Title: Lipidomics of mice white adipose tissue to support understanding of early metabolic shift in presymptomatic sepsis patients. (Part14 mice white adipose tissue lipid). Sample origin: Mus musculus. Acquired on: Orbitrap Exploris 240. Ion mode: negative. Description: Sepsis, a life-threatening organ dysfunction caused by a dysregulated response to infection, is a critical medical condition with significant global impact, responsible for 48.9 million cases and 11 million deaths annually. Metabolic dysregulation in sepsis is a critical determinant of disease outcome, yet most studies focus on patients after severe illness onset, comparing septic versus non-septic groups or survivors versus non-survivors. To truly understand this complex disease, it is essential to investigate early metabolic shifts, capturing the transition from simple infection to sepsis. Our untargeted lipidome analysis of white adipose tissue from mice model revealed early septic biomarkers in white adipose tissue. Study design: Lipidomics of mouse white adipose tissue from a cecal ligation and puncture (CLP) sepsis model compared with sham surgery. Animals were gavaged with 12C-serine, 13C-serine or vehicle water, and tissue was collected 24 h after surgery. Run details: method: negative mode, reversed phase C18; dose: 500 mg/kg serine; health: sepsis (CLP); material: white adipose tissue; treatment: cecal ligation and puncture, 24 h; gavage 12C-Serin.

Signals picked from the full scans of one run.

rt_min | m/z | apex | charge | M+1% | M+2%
3.62 | 221.889 | 1.5e5 | - | - | -
3.62 | 352.853 | 1.5e5 | - | - | -
3.63 | 209.834 | 1.9e5 | - | - | -
3.63 | 219.892 | 1.5e5 | - | - | -
3.63 | 263.889 | 1.2e5 | - | - | -
3.64 | 621.111 | 8.0e5 | 1 | 49 | 30
3.64 | 630.007 | 6.5e5 | 1 | 48 | 87
3.64 | 640.036 | 6.5e5 | 1 | 48 | 63
3.64 | 634.002 | 2.0e5 | 1 | 39 | 15
3.64 | 650.064 | 1.7e5 | 1 | 53 | 33
3.64 | 621.975 | 1.4e5 | 1 | 39 | 42
3.64 | 416.074 | 1.3e5 | 1 | 21 | 95
3.64 | 593.118 | 1.2e5 | - | - | -
3.64 | 619.978 | 1.1e5 | 1 | 44 | -
3.66 | 205.840 | 4.9e5 | - | - | -
3.66 | 303.939 | 1.3e5 | - | - | -
3.66 | 804.013 | 1.3e5 | 1 | 67 | 76
3.71 | 221.842 | 4.1e5 | - | - | -
3.73 | 744.047 | 3.1e5 | - | - | -
3.74 | 847.011 | 6.4e5 | - | - | -
3.74 | 872.046 | 2.2e5 | - | - | -
3.75 | 842.172 | 2.5e5 | - | - | -
3.75 | 774.143 | 2.3e5 | - | - | -
3.75 | 815.153 | 2.1e5 | - | - | -
3.75 | 881.077 | 1.7e5 | - | - | -
3.76 | 746.167 | 8.5e5 | 1 | 73 | 48
3.76 | 763.156 | 4.9e5 | 1 | 60 | 57
3.76 | 833.041 | 4.0e5 | 1 | 77 | -
3.76 | 749.168 | 3.8e5 | - | - | -
3.76 | 886.054 | 3.5e5 | - | - | -
3.76 | 849.123 | 3.5e5 | 1 | 85 | -
3.76 | 879.077 | 3.1e5 | - | - | -
3.76 | 807.043 | 2.9e5 | - | - | -
3.76 | 508.876 | 2.7e5 | - | - | -
3.76 | 773.069 | 2.7e5 | - | - | -
3.76 | 227.493 | 2.1e5 | - | - | -
3.77 | 846.011 | 1.0e6 | - | - | -
3.77 | 298.047 | 9.2e5 | - | - | -
3.77 | 754.178 | 9.1e5 | - | - | -
3.77 | 783.097 | 6.8e5 | 1 | 74 | 49
